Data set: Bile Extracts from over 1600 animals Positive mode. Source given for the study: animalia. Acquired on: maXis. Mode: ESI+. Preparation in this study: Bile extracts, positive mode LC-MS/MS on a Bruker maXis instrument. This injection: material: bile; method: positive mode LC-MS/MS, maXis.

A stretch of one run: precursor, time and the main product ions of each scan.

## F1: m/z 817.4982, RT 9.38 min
m/z;Height
149.045;5
167.055;22
184.073;40
198.972;36
225.043;14
239.056;7
239.094;27
240.094;6
285.010;9
299.060;47
300.057;8
301.061;6
303.015;6
344.971;10
355.001;7
355.065;32
356.069;13
357.067;11
359.026;18
360.034;6
361.016;6
373.073;11
415.029;12
416.041;6
418.990;6
461.108;7
461.204;77
462.171;9
462.211;22
463.217;100
464.220;16
631.472;9
757.517;5
815.489;15
815.661;9
817.493;71

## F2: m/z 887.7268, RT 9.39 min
m/z;Height
198.975;6
226.955;4
283.017;11
317.197;4
333.203;10
334.203;6
335.223;41
336.211;5
336.234;5
337.235;20
461.200;21
462.205;11
463.214;27
464.229;7
552.493;5
627.461;6
628.476;6
629.481;27
630.470;12
631.359;5
631.488;18
632.485;9
816.481;5
817.393;14
817.497;48
818.377;3
818.495;30
819.501;9
857.679;4
883.578;5
883.704;26
884.537;3
884.695;37
885.480;4
885.709;97
887.727;100

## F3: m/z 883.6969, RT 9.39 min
m/z;Height
198.977;8
283.017;21
286.984;5
307.150;4
313.271;7
331.190;6
333.205;33
334.206;6
335.217;30
336.222;12
337.238;8
461.203;26
463.219;21
468.103;6
544.117;8
551.502;8
601.505;6
627.415;7
627.460;22
628.464;11
629.478;18
630.473;13
631.469;11
814.524;7
815.347;5
815.477;13
816.476;9
817.384;7
817.491;47
818.490;22
819.513;8
879.728;7
880.707;12
881.668;15
881.718;11
883.697;100

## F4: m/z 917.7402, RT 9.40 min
m/z;Height
164.927;1
239.239;1
365.228;1
367.242;16
368.249;5
504.247;1
551.506;2
552.509;1
597.490;1
611.404;1
659.479;2
660.496;1
661.499;19
662.509;6
663.462;1
663.505;2
712.546;1
721.496;1
780.552;3
781.568;1
788.508;4
789.509;2
815.663;1
885.646;1
913.671;1
913.723;2
914.654;1
914.742;3
915.106;4
915.177;9
915.736;8
915.955;1
916.027;1
916.076;2
916.172;9
917.741;100

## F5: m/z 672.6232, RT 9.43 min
m/z;Height
149.129;2
150.043;2
165.095;2
184.075;14
239.089;2
264.275;3
265.271;2
284.230;2
292.300;2
613.304;2
630.377;2
670.459;2
670.505;3
672.624;100

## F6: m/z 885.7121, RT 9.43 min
m/z;Height
226.956;3
283.018;8
333.201;18
334.203;4
335.214;22
336.218;7
337.228;6
338.230;2
461.207;19
463.224;15
464.207;4
551.488;3
551.534;3
627.458;14
628.458;6
629.391;3
629.477;20
630.458;8
630.504;3
631.489;11
632.495;6
633.505;3
815.412;3
815.488;11
816.481;10
817.495;41
818.504;22
819.479;5
819.503;6
881.683;3
882.576;3
882.641;4
882.695;4
883.520;3
883.698;62
885.714;100

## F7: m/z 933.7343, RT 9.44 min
m/z;Height
142.933;6
146.981;8
164.008;8
226.950;13
333.209;6
365.226;7
381.220;15
383.237;15
387.049;6
603.542;6
626.523;6
666.492;7
675.463;6
675.531;7
676.524;6
677.497;7
723.498;8
725.558;8
726.555;7
766.528;8
767.569;7
789.514;6
794.604;7
796.508;10
797.492;6
915.713;15
916.683;7
916.751;7
929.747;10
930.689;11
930.762;23
931.201;6
931.495;9
931.629;20
931.756;62
933.735;100

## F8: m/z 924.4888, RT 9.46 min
m/z;Height
146.986;9
151.081;4
163.151;4
206.136;4
209.122;4
283.013;5
299.221;4
304.105;4
326.221;4
349.178;5
542.488;7
570.483;4
637.448;5
671.507;4
725.517;6
725.561;4
726.568;4
788.385;9
788.523;100
789.362;4
789.458;16
789.515;51
790.457;6
790.534;10
791.549;5
796.524;4
797.502;4
799.483;5
919.726;5
920.621;4
920.734;13
921.637;9
921.720;6
921.999;6
922.721;9
922.771;6

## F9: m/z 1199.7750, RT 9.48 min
m/z;Height
117.086;3
163.214;3
355.076;2
498.856;2
620.303;3
675.359;2
731.441;3
733.404;2
766.519;2
780.569;2
788.464;2
788.516;3
843.524;2
845.656;2
856.529;2
1195.385;2
1197.732;3
1197.783;3
1199.771;100

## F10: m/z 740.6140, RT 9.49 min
m/z;Height
123.117;6
137.132;4
164.007;5
167.057;4
175.150;4
184.044;4
184.072;14
225.054;4
263.240;8
267.265;7
285.030;3
299.059;6
306.272;14
308.291;3
337.278;5
341.313;6
355.069;7
359.027;8
373.064;4
429.084;3
599.507;6
603.530;100
604.505;7
604.538;8
672.624;99
673.487;4
673.622;39
674.630;9
680.502;4
695.461;3
697.476;3
740.606;3

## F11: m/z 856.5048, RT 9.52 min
m/z;Height
146.982;5
167.981;4
185.990;5
251.077;3
283.015;6
309.192;6
329.232;3
357.073;4
504.212;5
504.257;3
603.464;8
673.512;5
788.519;100
789.520;53
790.512;12
797.491;5
797.529;6
839.718;4
853.677;4
854.678;5

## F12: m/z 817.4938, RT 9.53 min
m/z;Height
146.981;10
184.073;27
185.071;4
198.975;27
216.983;4
299.061;8
325.209;5
355.060;5
461.202;92
462.188;13
463.048;4
463.097;5
463.124;8
463.219;74
464.219;17
465.233;5
479.211;6
481.194;6
481.226;5
483.243;4
535.243;5
559.445;7
631.466;5
632.468;4
633.532;5
746.497;4
757.516;8
757.635;4
758.519;8
813.592;4
814.527;7
814.682;8
815.371;9
815.469;23
815.674;19
817.494;100
